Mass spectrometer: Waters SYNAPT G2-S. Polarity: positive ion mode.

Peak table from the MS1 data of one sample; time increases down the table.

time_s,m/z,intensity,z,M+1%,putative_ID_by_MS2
581,845.523,5.3e3,-,-,
581,761.448,5.1e3,-,-,
581,837.676,4.5e3,-,-,
581,740.442,4.1e3,-,-,
581,835.663,3.6e3,-,-,
581,799.540,3.5e3,-,-,
581,413.265,2.2e3,-,-,
581,823.660,2.0e3,-,-,
585,311.255,5.4e4,1,17,
585,608.388,3.4e4,-,-,
585,622.403,1.4e4,-,-,
585,566.342,8.4e3,-,-,
585,802.476,2.2e3,-,-,
585,828.490,2.2e3,-,-,
590,580.357,1.3e4,-,-,
590,644.386,8.9e3,-,-,
590,824.552,8.4e3,1,66,
590,842.565,6.8e3,-,-,
590,510.389,6.7e3,-,-,
590,602.341,6.1e3,-,-,
590,762.450,4.4e3,-,-,
590,175.148,3.8e3,-,-,
590,805.049,3.3e3,1,45,
590,623.372,2.7e3,-,-,
590,845.530,2.4e3,-,-,
594,804.547,9.7e5,1,46,
594,369.350,9.0e4,1,28,
594,560.363,8.7e4,1,24,
594,538.383,4.2e4,1,29,
594,822.530,2.5e4,-,-,
594,842.561,1.8e4,1,52,
594,811.593,1.2e4,-,-,
594,820.580,1.1e4,1,43,
594,700.448,6.7e3,-,-,
594,793.554,6.6e3,-,-,
594,814.511,6.0e3,-,-,
594,836.609,5.5e3,-,-,
594,735.547,5.1e3,-,-,
594,826.563,4.7e3,-,-,
594,814.565,4.6e3,-,-,
594,685.549,4.6e3,-,-,
594,817.549,4.0e3,-,-,
594,719.568,3.3e3,-,-,
599,173.132,7.3e3,-,-,
599,282.221,3.4e3,-,-,
599,830.510,2.1e3,-,-,
602,732.549,4.2e4,1,43,
602,754.531,2.1e4,1,48,
602,770.506,6.6e3,1,47,
602,792.588,3.7e3,-,-,
602,788.516,2.7e3,-,-,
607,784.580,1.7e5,1,45,
607,823.538,1.1e4,-,-,
611,781.047,7.9e3,1,26,
611,794.054,4.1e3,-,-,
614,758.565,6.2e5,1,43,PC 34:2; C42H80NO8P [M+H]+
619,780.547,9.9e5,1,43,
619,796.521,2.2e5,1,41,
619,807.565,4.1e4,-,-,
619,721.473,2.5e4,1,41,
619,828.537,9.6e3,1,9,
619,737.446,7.4e3,1,32,
619,844.521,6.5e3,-,-,
619,574.382,6.4e3,-,-,
619,552.397,4.4e3,-,-,
619,597.482,2.7e3,-,-,
619,830.572,2.3e3,-,-,
623,848.534,2.9e4,1,43,
623,577.360,2.5e4,-,-,
623,824.542,2.0e4,-,-,
623,606.375,6.6e3,-,-,
623,804.507,6.0e3,-,-,
623,812.497,5.5e3,-,-,
623,838.558,5.1e3,-,-,
623,810.518,3.8e3,-,-,
623,782.492,2.9e3,-,-,
623,837.543,2.1e3,-,-,
628,738.467,4.9e4,-,-,
628,724.442,4.8e4,-,-,
628,714.478,4.6e4,-,-,
628,758.502,2.2e4,-,-,
628,760.481,1.6e4,2,90,
628,772.516,3.4e3,-,-,
631,670.451,2.2e4,-,-,
636,754.520,2.0e3,-,-,
640,849.545,2.1e3,-,-,
643,657.480,2.4e3,-,-,
648,413.264,3.6e3,-,-,
648,615.491,2.9e3,-,-,
648,811.598,2.7e3,-,-,
656,834.596,1.9e4,1,52,PC 40:6; C48H84NO8P [M+H]+
660,676.406,1.2e4,-,-,
665,596.053,4.3e4,-,-,
665,790.554,8.8e3,-,-,
665,605.398,7.6e3,-,-,
665,812.536,5.0e3,1,64,
665,594.347,2.5e3,-,-,
665,617.507,2.3e3,-,-,
665,814.553,2.1e3,-,-,
665,836.539,2.1e3,-,-,
668,804.498,5.0e4,-,-,
668,818.523,4.9e4,-,-,
668,848.525,3.8e4,-,-,
668,794.532,3.7e4,-,-,
668,838.558,3.6e4,1,22,
668,802.523,2.7e4,1,22,
668,791.556,2.0e4,1,45,
668,797.515,1.8e4,-,-,
668,830.560,1.1e4,-,-,
668,808.549,1.0e4,-,-,
668,828.513,7.7e3,-,-,
668,806.503,4.0e3,-,-,
672,738.459,9.1e4,-,-,
672,760.472,8.9e4,-,-,
672,730.472,6.9e4,-,-,
672,782.485,3.4e4,-,-,
672,716.445,2.6e4,-,-,
672,774.498,2.5e4,1,24,
672,706.479,1.9e4,-,-,
672,687.448,6.1e3,-,-,
672,796.529,3.0e3,-,-,
672,741.493,2.6e3,-,-,
672,441.295,2.6e3,-,-,
672,775.562,2.4e3,-,-,
676,664.433,6.0e4,-,-,
676,662.455,5.6e4,-,-,
676,828.547,4.6e3,1,56,
693,778.532,4.3e3,-,-,
693,685.549,3.9e3,-,-,
693,217.104,3.1e3,-,-,
693,800.512,2.5e3,-,-,
693,215.125,1.9e3,-,-,
697,708.624,3.2e3,-,-,
697,629.450,3.2e3,-,-,
700,469.385,2.4e3,-,-,
705,708.507,7.7e4,1,47,
705,663.449,3.8e4,1,43,
705,685.431,3.4e4,1,43,
705,701.405,1.3e4,-,-,
705,607.387,8.1e3,-,-,
705,829.525,2.6e3,-,-,
705,763.509,1.9e3,-,-,
708,689.507,4.5e3,-,-,
708,655.466,3.1e3,-,-,
708,779.539,2.1e3,-,-,
713,804.548,2.8e4,1,50,PC 38:7; C46H78NO8P [M+H]+
713,826.531,1.5e4,1,54,C46H78NO8P [M+Na]+
713,842.505,6.6e3,1,57,
717,830.565,4.0e4,1,53,
717,754.532,2.0e3,1,57,
717,701.523,2.0e3,-,-,
737,125.082,2.1e3,-,-,
741,848.552,3.8e3,1,49,
741,713.518,2.1e3,-,-,
745,269.225,2.4e3,1,23,
750,811.599,8.2e3,1,30,
750,792.549,3.3e3,-,-,
750,179.064,2.2e3,-,-,
753,694.609,5.2e3,1,53,
753,720.624,3.4e3,1,47,
753,713.524,2.8e3,1,71,
757,818.505,1.5e4,1,53,
757,687.506,4.3e3,1,45,
757,823.654,2.8e3,-,-,
757,666.579,2.1e3,-,-,
757,839.629,2.1e3,1,46,
761,780.549,7.1e4,1,46,PC 36:5; C44H78NO8P [M+H]+
761,802.531,3.1e4,1,48,
765,756.549,4.5e4,-,-,PC 34:3; C42H78NO8P [M+H]+
765,758.559,7.3e3,-,-,
765,730.532,4.5e3,-,-,
765,816.544,2.6e3,2,60,
790,128.143,3.1e3,-,-,
793,124.087,1.2e4,1,9,
798,103.956,2.2e4,-,-,
798,144.982,1.3e4,-,-,
798,105.954,1.1e4,-,-,
798,146.980,5.3e3,-,-,
798,229.141,4.1e3,-,-,
798,722.641,3.2e3,-,-,
798,723.643,2.9e3,-,-,
798,122.096,2.3e3,-,-,
798,701.523,2.0e3,1,66,
798,273.167,1.9e3,-,-,
798,194.118,1.9e3,-,-,
802,829.049,5.5e3,-,-,
807,806.565,1.4e6,1,47,PC 38:6; C46H80NO8P [M+H]+
807,782.565,1.3e6,1,45,C42H82NNaO8P+
807,808.578,8.7e5,1,40,
807,828.547,7.0e5,1,47,C46H80NO8P [M+Na]+
807,804.547,5.4e5,1,45,
807,760.581,4.8e5,1,43,PC 34:1; C42H82NO8P [M+H]+
807,830.560,4.0e5,1,40,
807,844.521,3.3e5,-,-,
807,764.518,2.6e5,1,44,PE 38:6; C43H74NO8P [M+H]+
807,756.550,2.1e5,1,43,
807,832.578,2.1e5,1,43,PC 40:7; C48H82NO8P [M+H]+
807,786.596,1.9e5,1,46,
807,786.500,1.8e5,1,44,
807,790.533,1.2e5,1,48,
807,780.548,1.2e5,1,42,
807,778.531,1.1e5,-,-,
807,812.515,7.3e4,-,-,
807,768.548,5.5e4,1,40,
807,802.531,4.9e4,-,-,
807,792.546,4.9e4,1,44,
807,623.500,4.5e4,1,44,
807,762.501,4.0e4,1,44,
807,738.501,3.9e4,1,52,
807,802.474,3.8e4,-,-,
807,740.517,2.8e4,-,-,
807,815.694,2.5e4,-,-,
807,184.073,2.2e4,-,-,
807,742.534,1.7e4,-,-,
807,734.564,1.7e4,-,-,
807,703.571,1.4e4,-,-,
807,819.510,1.3e4,-,-,
807,730.535,1.2e4,-,-,
810,385.272,7.7e3,-,-,
814,108.961,5.8e3,-,-,
819,113.964,8.2e4,1,5,
819,111.968,4.9e3,-,-,
823,241.883,1.4e4,1,27,
823,213.888,9.6e3,1,20,
823,184.884,4.4e3,-,-,
823,156.890,3.2e3,-,-,
823,291.864,2.0e3,-,-,
827,131.930,1.1e4,-,-,
827,133.928,5.4e3,-,-,
831,217.859,2.1e3,-,-,
836,258.886,2.9e3,-,-,
839,137.987,3.4e4,1,8,
839,275.888,3.1e3,1,13,
843,262.857,4.1e3,-,-,
